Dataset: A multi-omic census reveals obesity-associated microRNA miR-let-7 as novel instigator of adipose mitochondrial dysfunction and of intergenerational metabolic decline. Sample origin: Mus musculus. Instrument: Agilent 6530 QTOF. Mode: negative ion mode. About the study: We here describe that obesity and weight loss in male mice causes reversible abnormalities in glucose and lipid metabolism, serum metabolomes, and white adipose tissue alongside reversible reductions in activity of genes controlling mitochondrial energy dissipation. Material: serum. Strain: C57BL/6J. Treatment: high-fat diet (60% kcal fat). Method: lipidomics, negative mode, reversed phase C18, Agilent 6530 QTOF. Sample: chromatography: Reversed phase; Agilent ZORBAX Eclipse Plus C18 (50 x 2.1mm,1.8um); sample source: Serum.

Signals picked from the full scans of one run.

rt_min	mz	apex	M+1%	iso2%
9.39	151.002	1.5e3	-	-
9.39	337.233	1.4e3	-	-
9.39	390.005	1.3e3	-	-
9.39	225.022	2.0e3	-	-
9.39	179.063	1.5e3	-	-
9.39	487.307	1.1e3	-	-
9.39	146.975	1.1e3	-	-
9.40	520.912	2.0e3	-	-
9.40	792.861	1.7e3	-	-
9.40	233.034	1.7e3	-	-
9.40	367.000	1.5e3	-	-
9.40	301.011	1.3e3	-	-
9.40	478.997	1.3e3	-	-
9.40	1079.974	1.2e3	64	-
9.40	269.250	1.1e3	-	-
9.41	499.035	1.2e3	-	-
9.41	282.977	1.2e3	-	-
9.41	687.010	1.2e3	-	-
9.43	444.985	2.5e3	-	-
9.43	288.017	1.5e3	-	-
9.43	307.029	1.4e3	-	-
9.44	203.031	1.9e3	-	-
9.44	397.229	1.2e3	-	-
9.44	766.729	2.4e3	75	-
9.44	101.002	2.0e3	-	-
9.44	225.019	1.7e3	-	-
9.45	454.121	1.6e3	-	-
9.45	710.025	1.2e3	-	-
9.46	159.080	1.8e3	-	-
9.46	198.980	1.2e3	-	-
9.47	365.030	1.7e3	-	-
9.47	417.039	1.7e3	-	-
9.48	356.969	1.3e3	-	-
9.49	225.021	2.0e3	-	-
9.49	301.014	1.5e3	-	-
9.49	234.980	1.1e3	-	-
9.50	101.022	1.6e3	-	-
9.50	415.309	1.6e3	-	-
9.50	499.175	1.3e3	-	-
9.50	319.232	1.1e3	-	-
9.50	716.043	1.1e3	-	-
9.51	374.997	3.2e3	-	-
9.51	441.003	2.0e3	-	-
9.51	238.999	1.3e3	-	-
9.51	159.114	1.1e3	-	-
9.52	233.035	1.4e3	-	-
9.52	736.716	1.2e3	59	-
9.52	389.026	1.1e3	-	-
9.53	309.178	1.9e3	-	-
9.53	138.024	1.3e3	-	-
9.54	520.972	1.6e3	-	-
9.54	489.285	1.6e3	-	-
9.54	303.005	1.2e3	-	-
9.54	796.739	1.4e3	-	-
9.55	297.086	1.6e3	-	-
9.57	284.992	1.2e3	-	-
9.57	390.010	1.1e3	-	-
9.58	467.308	1.2e3	-	-
9.58	690.997	1.5e3	-	-
9.59	269.092	2.3e3	-	-
9.59	307.032	1.3e3	-	-
9.59	227.204	1.3e3	-	-
9.60	401.137	1.6e3	-	-
9.60	181.072	1.4e3	-	-
9.60	352.218	1.2e3	-	-
9.60	202.989	1.1e3	-	-
9.61	499.170	1.2e3	-	-
9.62	155.005	2.7e3	-	-
9.62	374.025	1.1e3	-	-
9.63	101.007	2.0e3	-	-
9.63	389.032	1.3e3	-	-
9.63	724.997	1.3e3	-	-
9.63	958.971	1.2e3	-	-
9.63	409.313	1.6e3	-	-
9.63	202.034	1.5e3	-	-
9.63	983.000	1.4e3	-	-
9.65	567.008	1.8e3	-	-
9.65	499.032	1.3e3	-	-
9.66	337.233	1.3e3	-	-
9.67	160.064	1.3e3	-	-
9.68	531.005	2.2e3	-	-
9.68	225.021	1.6e3	-	-
9.68	364.980	1.4e3	-	-
9.68	217.126	2.6e3	-	-
9.68	233.034	1.4e3	-	-
9.68	382.133	1.1e3	-	-
9.69	447.031	1.7e3	-	-
9.69	367.009	1.2e3	-	-
9.69	195.089	1.1e3	-	-
9.71	101.005	2.2e3	-	-
9.71	297.087	1.6e3	-	-
9.71	234.980	1.2e3	-	-
9.73	389.027	1.3e3	-	-
9.73	826.998	1.3e3	-	-
9.73	274.967	1.3e3	-	-
9.73	284.993	1.2e3	-	-
9.73	403.126	1.2e3	-	-
9.73	269.245	1.1e3	-	-
9.73	359.000	2.6e3	-	-
9.73	766.729	2.0e3	62	-
9.73	160.060	1.2e3	-	-
9.73	529.030	1.2e3	-	-
9.74	134.050	1.6e3	-	-
9.74	203.033	1.5e3	-	-
9.74	478.992	1.4e3	-	-
9.74	744.999	1.2e3	-	-
9.75	810.754	2.4e3	-	-
9.75	375.184	1.3e3	-	-
9.76	454.121	1.5e3	-	-
9.76	240.985	1.4e3	-	-
9.77	750.734	1.7e3	57	-
9.77	499.039	1.4e3	-	-
9.77	864.733	1.4e3	52	-
9.77	813.735	1.1e3	-	-
9.77	483.140	1.1e3	-	-
9.78	811.756	1.3e3	-	-
9.78	356.968	1.2e3	-	-
9.78	382.137	1.2e3	-	-
9.78	446.977	1.1e3	-	-
9.78	581.025	1.1e3	-	-
9.78	101.001	1.7e3	-	-
9.78	423.134	1.2e3	-	-
9.78	691.002	1.1e3	-	-
9.79	121.036	2.0e3	-	-
9.79	401.141	1.2e3	-	-
9.79	181.074	1.1e3	-	-
9.79	504.135	1.1e3	-	-
9.80	288.025	1.8e3	-	-
9.80	319.234	1.1e3	-	-
9.81	701.024	2.5e3	-	-
9.81	340.127	1.6e3	-	-
9.81	605.006	1.6e3	-	-
9.81	159.114	1.1e3	-	-
9.82	309.177	2.1e3	-	-
9.82	239.002	1.2e3	-	-
9.82	146.977	1.2e3	-	-
9.83	489.285	1.2e3	-	-
9.83	409.313	1.7e3	-	-
9.83	282.980	1.3e3	-	-
9.83	311.172	1.2e3	-	-
9.84	447.034	1.9e3	-	-
9.84	240.101	1.7e3	-	-
9.84	299.148	1.5e3	-	-
9.84	284.270	1.1e3	-	-
9.85	113.074	2.7e3	-	-
9.85	608.994	1.8e3	-	-
9.85	710.026	1.5e3	-	-
9.85	859.008	1.1e3	-	-
9.86	253.036	2.0e3	-	-
9.87	383.178	1.2e3	-	-
9.87	226.003	1.1e3	-	-
9.87	101.005	2.0e3	-	-
9.87	381.230	1.1e3	-	-
9.89	209.008	3.1e3	-	-
9.89	489.290	1.2e3	-	-
9.90	731.012	1.3e3	-	-
9.91	134.049	1.1e3	-	-
9.92	389.031	1.2e3	-	-
9.93	217.126	2.6e3	-	-
9.93	253.036	1.8e3	-	-
9.93	340.129	1.5e3	-	-
9.93	202.040	1.4e3	-	-
9.93	325.185	1.2e3	-	-
9.94	335.038	2.4e3	-	-
9.94	471.032	1.2e3	-	-
9.95	128.037	1.3e3	-	-
9.95	383.012	1.1e3	-	-
9.95	955.013	1.1e3	-	-
9.96	390.006	1.5e3	-	-
9.96	282.977	1.2e3	-	-
9.97	303.003	1.2e3	-	-
9.97	240.981	1.6e3	-	-
9.97	499.036	1.4e3	-	-
9.98	456.999	3.3e3	-	-
9.98	101.002	2.1e3	-	-
9.98	219.009	1.6e3	-	-
9.98	955.026	1.3e3	-	-
9.98	469.208	1.1e3	-	-
10.01	321.007	2.3e3	-	-
10.01	146.972	1.1e3	-	-
10.02	155.004	2.6e3	-	-
10.02	441.002	2.0e3	-	-
10.02	202.036	1.4e3	-	-
10.02	239.000	1.3e3	-	-
10.02	415.312	1.2e3	-	-
10.02	340.127	1.5e3	-	-
10.02	593.021	1.3e3	-	-
10.02	381.168	1.1e3	-	-
10.03	482.154	1.6e3	-	-
10.03	337.237	1.2e3	-	-
10.03	160.060	1.1e3	-	-
10.04	613.007	2.5e3	-	-
10.04	198.978	1.4e3	-	-
10.04	421.157	1.4e3	-	-
10.04	745.005	1.2e3	-	-
10.04	826.988	1.1e3	-	-
10.04	622.007	1.1e3	-	-
10.05	982.998	1.4e3	-	-
10.05	1080.919	1.1e3	64	-
10.05	379.089	1.1e3	-	-
